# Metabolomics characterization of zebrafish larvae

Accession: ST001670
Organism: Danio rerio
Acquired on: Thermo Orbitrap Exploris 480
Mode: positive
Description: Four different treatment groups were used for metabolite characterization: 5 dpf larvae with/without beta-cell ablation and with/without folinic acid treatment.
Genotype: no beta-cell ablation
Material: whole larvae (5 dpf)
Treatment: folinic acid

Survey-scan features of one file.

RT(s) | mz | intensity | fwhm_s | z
552 | 767.737 | 1.2e5 | 9 | -
552 | 709.786 | 1.1e5 | 7 | -
552 | 844.741 | 1.1e5 | 9 | -
552 | 762.763 | 1.1e5 | 7 | -
552 | 458.789 | 1.0e5 | 14 | -
552 | 112.896 | 9.9e4 | 19 | -
552 | 747.766 | 9.3e4 | 7 | 1
552 | 807.764 | 9.3e4 | 9 | -
552 | 111.915 | 8.9e4 | 14 | -
552 | 274.853 | 8.7e4 | 15 | -
552 | 508.781 | 7.8e4 | 8 | -
552 | 394.791 | 7.6e4 | 6 | -
552 | 735.778 | 7.4e4 | 8 | -
552 | 204.094 | 6.8e4 | 5 | -
552 | 828.778 | 6.6e4 | 7 | -
552 | 308.850 | 6.5e4 | 16 | -
552 | 140.936 | 4.2e5 | 9 | -
552 | 79.990 | 3.2e5 | 11 | -
552 | 878.709 | 1.0e5 | 12 | -
552 | 138.919 | 9.9e4 | 12 | -
552 | 640.783 | 7.0e4 | 7 | -
552 | 834.684 | 6.4e4 | 7 | -
554 | 99.055 | 2.2e5 | 28 | -
554 | 140.082 | 1.5e5 | 6 | -
554 | 117.066 | 6.9e4 | 18 | -
554 | 236.921 | 4.4e5 | 7 | -
555 | 694.812 | 8.1e4 | 9 | -
556 | 136.929 | 1.0e5 | 4 | -
556 | 280.941 | 6.7e4 | 7 | -
556 | 176.865 | 6.7e4 | 5 | -
556 | 96.928 | 4.2e5 | 10 | -
556 | 360.812 | 1.1e5 | 19 | -
556 | 234.897 | 9.9e4 | 5 | -
558 | 530.827 | 1.2e5 | 5 | -
558 | 244.166 | 6.8e4 | 8 | -
559 | 179.093 | 3.2e5 | 4 | 1
559 | 197.103 | 2.5e5 | 4 | -
559 | 202.108 | 8.2e4 | 4 | -
560 | 330.819 | 9.8e4 | 11 | -
560 | 174.896 | 6.5e5 | 13 | -
560 | 249.150 | 8.3e4 | 14 | -
560 | 309.974 | 7.8e4 | 14 | -
561 | 194.033 | 1.2e5 | 16 | -
561 | 250.808 | 8.7e4 | 9 | -
562 | 212.197 | 5.6e5 | 16 | -
562 | 250.153 | 4.4e5 | 12 | -
562 | 356.855 | 2.1e5 | 5 | -
562 | 454.833 | 1.2e5 | 5 | -
562 | 358.853 | 6.5e4 | 5 | -
563 | 274.910 | 4.2e5 | 5 | -
563 | 288.889 | 1.3e5 | 5 | -
563 | 260.894 | 1.0e5 | 4 | -
563 | 314.845 | 8.9e4 | 3 | -
563 | 594.878 | 8.5e4 | 5 | -
563 | 342.840 | 7.9e4 | 4 | -
563 | 156.042 | 4.7e5 | 9 | 1
563 | 162.899 | 3.1e5 | 4 | -
563 | 196.878 | 2.7e5 | 5 | -
563 | 104.107 | 2.3e5 | 9 | -
563 | 482.885 | 1.4e5 | 3 | -
563 | 438.859 | 1.2e5 | 3 | -
563 | 211.194 | 1.0e5 | 13 | -
563 | 276.908 | 9.0e4 | 5 | -
563 | 498.898 | 8.5e4 | 4 | -
564 | 384.908 | 3.9e5 | 4 | -
564 | 340.881 | 3.3e5 | 4 | -
564 | 496.901 | 2.8e5 | 4 | -
564 | 422.885 | 1.6e5 | 4 | -
564 | 578.904 | 1.5e5 | 3 | -
564 | 262.970 | 1.2e5 | 5 | -
564 | 244.920 | 1.0e5 | 5 | -
564 | 326.866 | 9.2e4 | 3 | -
564 | 564.887 | 8.2e4 | 3 | -
564 | 386.906 | 8.0e4 | 4 | -
564 | 344.972 | 7.6e4 | 5 | -
564 | 342.880 | 7.4e4 | 3 | -
564 | 260.934 | 7.0e4 | 3 | -
564 | 298.871 | 6.8e4 | 3 | -
564 | 520.862 | 6.6e4 | 3 | -
565 | 258.936 | 5.2e5 | 4 | -
565 | 324.908 | 4.7e5 | 5 | -
565 | 78.956 | 4.5e5 | 12 | -
565 | 480.927 | 4.4e5 | 5 | 1
565 | 164.992 | 2.3e5 | 8 | -
565 | 106.951 | 1.9e5 | 13 | -
565 | 466.911 | 1.9e5 | 4 | -
565 | 158.922 | 1.8e5 | 8 | -
565 | 122.964 | 1.5e5 | 12 | -
565 | 548.914 | 1.4e5 | 4 | -
565 | 103.951 | 1.3e5 | 12 | -
565 | 272.915 | 1.2e5 | 5 | -
565 | 216.015 | 9.4e4 | 5 | -
565 | 282.897 | 8.5e4 | 4 | -
565 | 266.054 | 7.5e4 | 17 | -
565 | 278.881 | 7.0e4 | 5 | -
565 | 504.888 | 6.9e4 | 3 | -
565 | 586.891 | 6.6e4 | 5 | -
565 | 368.934 | 5.2e5 | 6 | 1
565 | 450.937 | 3.7e5 | 7 | 1
565 | 562.930 | 2.7e5 | 4 | -
565 | 406.911 | 2.4e5 | 4 | -
565 | 644.933 | 1.3e5 | 8 | -
565 | 488.914 | 1.2e5 | 6 | -
565 | 328.998 | 1.2e5 | 14 | -
565 | 310.892 | 1.2e5 | 5 | -
565 | 234.179 | 9.6e4 | 12 | -
565 | 354.918 | 7.0e4 | 6 | -
565 | 436.921 | 7.0e4 | 10 | -
565 | 293.054 | 6.9e4 | 5 | -
565 | 630.918 | 6.8e4 | 7 | -
565 | 474.898 | 6.6e4 | 6 | -
565 | 392.895 | 6.4e4 | 5 | -
566 | 180.904 | 3.2e5 | 17 | -
566 | 532.940 | 2.4e5 | 9 | -
566 | 246.996 | 1.4e5 | 16 | -
566 | 146.926 | 1.0e5 | 16 | -
566 | 104.986 | 6.6e4 | 10 | -
567 | 294.918 | 2.0e5 | 13 | -
567 | 614.943 | 1.8e5 | 6 | -
567 | 228.946 | 1.6e5 | 13 | -
567 | 262.907 | 1.3e5 | 14 | -
567 | 696.947 | 9.5e4 | 7 | -
567 | 348.926 | 8.0e4 | 14 | -
567 | 81.045 | 4.0e5 | 74 | -
567 | 196.119 | 2.3e5 | 3 | -
567 | 83.060 | 7.3e4 | 16 | -
567 | 99.079 | 7.2e4 | 11 | -
568 | 244.959 | 1.0e5 | 13 | -
568 | 86.060 | 6.9e4 | 134 | -
569 | 612.985 | 6.2e5 | 7 | 1
569 | 105.996 | 4.8e5 | 9 | -
569 | 546.956 | 4.7e5 | 8 | 1
569 | 390.937 | 4.7e5 | 12 | 1
569 | 598.969 | 3.7e5 | 7 | 1
569 | 694.988 | 3.2e5 | 7 | 1
569 | 256.941 | 2.9e5 | 12 | -
569 | 87.977 | 2.2e5 | 8 | -
569 | 104.996 | 1.8e5 | 7 | -
569 | 104.988 | 1.6e5 | 7 | -
569 | 776.991 | 1.6e5 | 7 | 1
569 | 636.945 | 1.5e5 | 8 | -
569 | 420.947 | 1.5e5 | 10 | -
569 | 91.972 | 1.4e5 | 9 | -
569 | 710.962 | 1.3e5 | 7 | -
569 | 458.924 | 1.1e5 | 9 | -
569 | 570.917 | 1.1e5 | 7 | -
569 | 718.948 | 1.1e5 | 9 | -
569 | 584.953 | 8.6e4 | 7 | -
569 | 247.004 | 8.6e4 | 12 | -
569 | 858.994 | 8.2e4 | 5 | -
569 | 778.950 | 8.1e4 | 5 | -
569 | 344.910 | 7.4e4 | 10 | -
569 | 792.965 | 7.1e4 | 6 | -
569 | 77.969 | 6.4e4 | 7 | -
569 | 582.995 | 6.8e5 | 7 | 1
569 | 240.967 | 6.6e5 | 8 | -
569 | 679.014 | 6.5e5 | 5 | 1
569 | 164.930 | 6.3e5 | 10 | -
569 | 456.966 | 6.2e5 | 7 | 1
569 | 516.966 | 6.1e5 | 9 | 1
569 | 538.969 | 5.4e5 | 7 | 1
569 | 664.999 | 4.2e5 | 6 | 1
569 | 278.944 | 3.5e5 | 9 | -
569 | 620.972 | 3.5e5 | 7 | -
569 | 472.940 | 3.3e5 | 10 | -
569 | 554.943 | 3.2e5 | 9 | -
569 | 761.017 | 3.1e5 | 5 | 1
569 | 360.947 | 3.1e5 | 7 | -
569 | 313.025 | 2.9e5 | 10 | 1
569 | 524.953 | 2.6e5 | 7 | -
569 | 680.972 | 2.6e5 | 5 | 1
569 | 250.949 | 2.6e5 | 11 | -
569 | 486.976 | 2.6e5 | 7 | -
569 | 404.973 | 2.4e5 | 7 | 1
569 | 628.959 | 2.3e5 | 8 | -
569 | 747.001 | 2.2e5 | 7 | 1
569 | 702.975 | 2.0e5 | 7 | -
569 | 328.936 | 2.0e5 | 6 | -
569 | 606.956 | 1.9e5 | 7 | -
569 | 843.020 | 1.8e5 | 5 | -
569 | 322.970 | 1.8e5 | 9 | -
569 | 332.952 | 1.7e5 | 10 | -
569 | 688.959 | 1.6e5 | 6 | -
569 | 568.978 | 1.5e5 | 7 | -
569 | 650.982 | 1.4e5 | 5 | -
569 | 762.975 | 1.3e5 | 7 | -
569 | 829.004 | 1.3e5 | 6 | 1
569 | 395.028 | 1.3e5 | 9 | -
569 | 540.927 | 1.3e5 | 9 | -
569 | 338.944 | 1.3e5 | 11 | -
569 | 376.921 | 1.2e5 | 13 | -
569 | 576.956 | 1.2e5 | 4 | -
569 | 784.979 | 1.2e5 | 6 | -
569 | 502.950 | 1.1e5 | 9 | -
569 | 652.920 | 1.1e5 | 6 | -
569 | 262.982 | 1.1e5 | 12 | -
569 | 527.968 | 1.1e5 | 5 | -
569 | 704.933 | 1.0e5 | 6 | -
569 | 516.988 | 1.0e5 | 8 | -
569 | 106.997 | 9.7e4 | 7 | -
569 | 622.929 | 9.2e4 | 9 | -
569 | 414.955 | 9.0e4 | 9 | -
569 | 567.990 | 8.6e4 | 5 | -
569 | 770.963 | 8.5e4 | 7 | -
569 | 344.984 | 8.5e4 | 12 | -
569 | 732.986 | 8.4e4 | 6 | -
569 | 251.983 | 7.8e4 | 7 | -
569 | 583.965 | 7.6e4 | 7 | -
569 | 800.953 | 7.5e4 | 5 | -
569 | 560.982 | 7.3e4 | 6 | -
569 | 575.977 | 7.2e4 | 6 | -
569 | 786.937 | 7.1e4 | 6 | -
569 | 534.976 | 7.1e4 | 6 | -
569 | 609.971 | 7.0e4 | 5 | -
569 | 808.941 | 6.9e4 | 4 | -
569 | 726.937 | 6.8e4 | 6 | -
569 | 472.997 | 6.8e4 | 8 | -
570 | 146.019 | 8.6e4 | 10 | -
570 | 390.994 | 7.1e4 | 6 | -
571 | 149.018 | 4.7e5 | 13 | -
571 | 212.972 | 2.8e5 | 10 | -
571 | 142.948 | 2.7e5 | 13 | -
571 | 246.933 | 2.0e5 | 11 | -
571 | 526.988 | 1.2e5 | 5 | -
571 | 519.980 | 8.5e4 | 5 | 2
571 | 436.962 | 7.0e4 | 10 | -
571 | 559.034 | 6.7e4 | 8 | -
571 | 231.022 | 3.1e5 | 12 | -
571 | 178.059 | 2.1e5 | 16 | -
571 | 442.950 | 1.8e5 | 8 | -
571 | 186.987 | 1.6e5 | 7 | -
571 | 350.918 | 1.1e5 | 8 | -
571 | 270.976 | 9.4e4 | 9 | -
571 | 158.964 | 9.2e4 | 8 | -
571 | 375.966 | 9.1e4 | 8 | -
571 | 281.109 | 9.0e4 | 7 | -
571 | 866.982 | 6.7e4 | 5 | -
572 | 200.041 | 1.4e5 | 13 | -
572 | 477.031 | 8.7e4 | 9 | -
572 | 294.000 | 8.2e4 | 17 | -
572 | 284.889 | 7.4e4 | 14 | -
573 | 268.915 | 1.0e5 | 11 | -
573 | 140.068 | 8.0e4 | 8 | -
575 | 199.105 | 4.4e5 | 7 | 1
575 | 255.098 | 2.8e5 | 17 | 1
575 | 266.923 | 1.6e5 | 15 | -
582 | 151.109 | 3.4e5 | 18 | -
583 | 94.930 | 1.8e5 | 16 | -
583 | 150.112 | 1.5e5 | 24 | -
583 | 176.875 | 1.2e5 | 14 | -
583 | 196.878 | 8.6e4 | 22 | -
583 | 230.125 | 6.9e4 | 13 | -
584 | 174.896 | 7.2e4 | 24 | -
586 | 114.066 | 6.0e5 | 29 | -
589 | 266.160 | 1.3e5 | 15 | 1
589 | 317.182 | 6.7e4 | 12 | 1
591 | 120.102 | 7.8e4 | 50 | -
595 | 72.081 | 1.7e5 | 22 | -
596 | 265.112 | 2.4e5 | 18 | -
600 | 118.086 | 3.6e5 | 27 | -
606 | 114.066 | 5.5e5 | 8 | -
608 | 288.194 | 7.0e4 | 11 | -
617 | 101.071 | 2.6e5 | 58 | 1
617 | 103.087 | 2.6e5 | 42 | -
617 | 87.092 | 2.4e5 | 55 | -
617 | 170.146 | 2.1e5 | 11 | -
617 | 99.075 | 1.0e5 | 25 | -
619 | 77.091 | 2.9e5 | 12 | -
619 | 128.118 | 9.6e4 | 62 | -
619 | 126.103 | 6.5e4 | 44 | -
620 | 179.128 | 5.6e5 | 11 | 2
621 | 95.115 | 3.1e5 | 14 | -
621 | 77.091 | 2.9e5 | 3 | -
622 | 100.063 | 1.5e5 | 33 | -
625 | 102.055 | 6.7e4 | 56 | -
628 | 220.647 | 1.2e5 | 11 | 2
629 | 77.091 | 3.9e5 | 8 | -
629 | 74.060 | 2.5e5 | 39 | -
629 | 75.055 | 8.9e4 | 58 | -
632 | 147.113 | 4.4e5 | 3 | -
633 | 118.086 | 5.3e5 | 20 | -
634 | 197.103 | 2.2e5 | 24 | -
634 | 87.092 | 3.2e5 | 4 | -
635 | 114.066 | 6.2e5 | 6 | -
635 | 89.107 | 3.0e5 | 48 | -
636 | 227.655 | 1.4e5 | 6 | 2
637 | 74.096 | 2.2e5 | 61 | -
637 | 115.087 | 9.8e4 | 11 | -
637 | 272.018 | 6.4e5 | 25 | -
637 | 154.124 | 5.1e5 | 9 | -
637 | 137.103 | 5.1e5 | 9 | -
637 | 81.045 | 4.8e5 | 7 | -
637 | 84.081 | 4.3e5 | 12 | 1
637 | 102.091 | 3.8e5 | 12 | 1
637 | 161.128 | 3.0e5 | 11 | 1
637 | 116.071 | 2.8e5 | 17 | -
637 | 399.145 | 2.7e5 | 8 | 1
637 | 191.077 | 1.6e5 | 10 | -
637 | 508.003 | 1.5e5 | 47 | -
637 | 169.095 | 1.5e5 | 8 | -
637 | 108.105 | 1.5e5 | 8 | -
637 | 99.092 | 1.3e5 | 10 | -
637 | 190.013 | 1.2e5 | 8 | -
637 | 200.185 | 1.0e5 | 18 | -
637 | 279.686 | 9.7e4 | 8 | 2
637 | 111.055 | 9.5e4 | 116 | -
637 | 154.130 | 9.2e4 | 10 | -
637 | 129.102 | 7.8e4 | 14 | -
637 | 190.144 | 7.6e4 | 48 | -
637 | 185.069 | 7.5e4 | 6 | -
637 | 199.091 | 7.0e4 | 10 | -
638 | 204.134 | 2.4e5 | 51 | 1
638 | 90.095 | 1.9e5 | 12 | -
638 | 104.992 | 1.9e5 | 8 | -
638 | 153.120 | 8.2e4 | 8 | -
639 | 100.076 | 6.8e4 | 64 | -
639 | 110.071 | 6.6e4 | 78 | -
639 | 274.013 | 2.7e5 | 26 | -
639 | 76.088 | 9.3e4 | 63 | -
642 | 114.066 | 5.0e5 | 4 | -
642 | 94.111 | 1.1e5 | 67 | -
642 | 252.144 | 9.4e4 | 146 | -
642 | 175.144 | 1.4e5 | 11 | 1
642 | 186.058 | 1.2e5 | 54 | -
642 | 199.132 | 7.5e4 | 7 | -
643 | 89.107 | 6.0e5 | 23 | 1
644 | 175.108 | 7.1e4 | 4 | -
644 | 81.045 | 6.2e5 | 7 | -
645 | 325.161 | 1.1e5 | 12 | -
645 | 70.065 | 7.9e4 | 6 | -
645 | 144.113 | 7.0e4 | 8 | -
646 | 72.081 | 6.7e5 | 114 | -
646 | 198.190 | 3.0e5 | 39 | -
646 | 184.124 | 2.3e5 | 12 | -
646 | 176.116 | 2.1e5 | 12 | -
646 | 197.101 | 1.9e5 | 14 | 1
646 | 127.098 | 1.6e5 | 11 | -
646 | 138.105 | 8.4e4 | 15 | -
646 | 145.108 | 7.1e4 | 14 | -
646 | 213.075 | 6.9e4 | 10 | -
646 | 130.098 | 6.1e5 | 15 | 1
646 | 199.200 | 1.9e5 | 38 | -
646 | 181.170 | 7.7e4 | 41 | -
647 | 158.092 | 7.3e4 | 11 | -
649 | 81.045 | 6.6e5 | 6 | 1
649 | 74.096 | 2.6e5 | 13 | -
652 | 88.076 | 2.8e5 | 224 | 1
653 | 182.173 | 3.1e5 | 38 | -
653 | 81.045 | 6.7e5 | 6 | -
654 | 100.112 | 2.3e5 | 35 | 1
655 | 90.091 | 1.1e5 | 146 | -
658 | 225.171 | 8.1e4 | 20 | -
658 | 200.185 | 8.0e4 | 40 | -
659 | 114.066 | 5.1e5 | 20 | -
660 | 82.053 | 1.7e5 | 104 | -
660 | 80.037 | 1.0e5 | 103 | -
663 | 255.098 | 9.6e4 | 146 | -
663 | 114.066 | 4.4e5 | 4 | -
666 | 114.066 | 4.4e5 | 7 | -
673 | 169.170 | 1.6e5 | 17 | -
682 | 100.112 | 2.3e5 | 116 | -
685 | 114.066 | 4.6e5 | 18 | -
693 | 114.066 | 4.6e5 | 39 | -
699 | 152.118 | 1.9e5 | 17 | 1
712 | 81.045 | 6.5e5 | 39 | -
716 | 144.982 | 2.7e5 | 101 | -
716 | 146.980 | 1.4e5 | 103 | -
716 | 166.086 | 6.9e4 | 114 | -
718 | 132.102 | 1.1e5 | 205 | 1
718 | 174.039 | 7.7e4 | 59 | -
719 | 136.062 | 3.6e5 | 106 | -
719 | 252.109 | 2.0e5 | 100 | -
727 | 194.118 | 2.9e5 | 146 | -
727 | 170.129 | 1.2e5 | 94 | -
727 | 142.948 | 7.2e4 | 91 | -
727 | 246.206 | 5.5e5 | 104 | 1
727 | 74.096 | 2.8e5 | 110 | -
727 | 264.217 | 1.1e5 | 109 | -
728 | 178.123 | 1.1e5 | 79 | -
728 | 158.165 | 7.4e4 | 105 | -
728 | 164.930 | 6.5e4 | 78 | -
731 | 146.165 | 2.3e5 | 32 | 1
732 | 155.154 | 1.3e5 | 146 | -
736 | 104.992 | 2.5e5 | 138 | -
751 | 199.039 | 1.3e5 | 59 | 1
752 | 180.978 | 6.4e4 | 57 | -
759 | 254.983 | 7.1e4 | 97 | -
760 | 84.044 | 7.9e4 | 38 | -
767 | 203.086 | 3.3e5 | 146 | 1
767 | 158.012 | 3.2e5 | 54 | 1
767 | 199.001 | 1.3e5 | 56 | -
767 | 286.151 | 7.1e4 | 61 | -
768 | 200.023 | 2.1e5 | 41 | 1
768 | 195.977 | 1.0e5 | 45 | -
768 | 228.098 | 6.5e4 | 32 | -
768 | 140.002 | 5.3e5 | 52 | 1
768 | 176.139 | 2.6e5 | 98 | -
768 | 182.066 | 8.5e4 | 32 | -
769 | 186.995 | 2.0e5 | 69 | -
770 | 156.042 | 1.4e5 | 82 | -
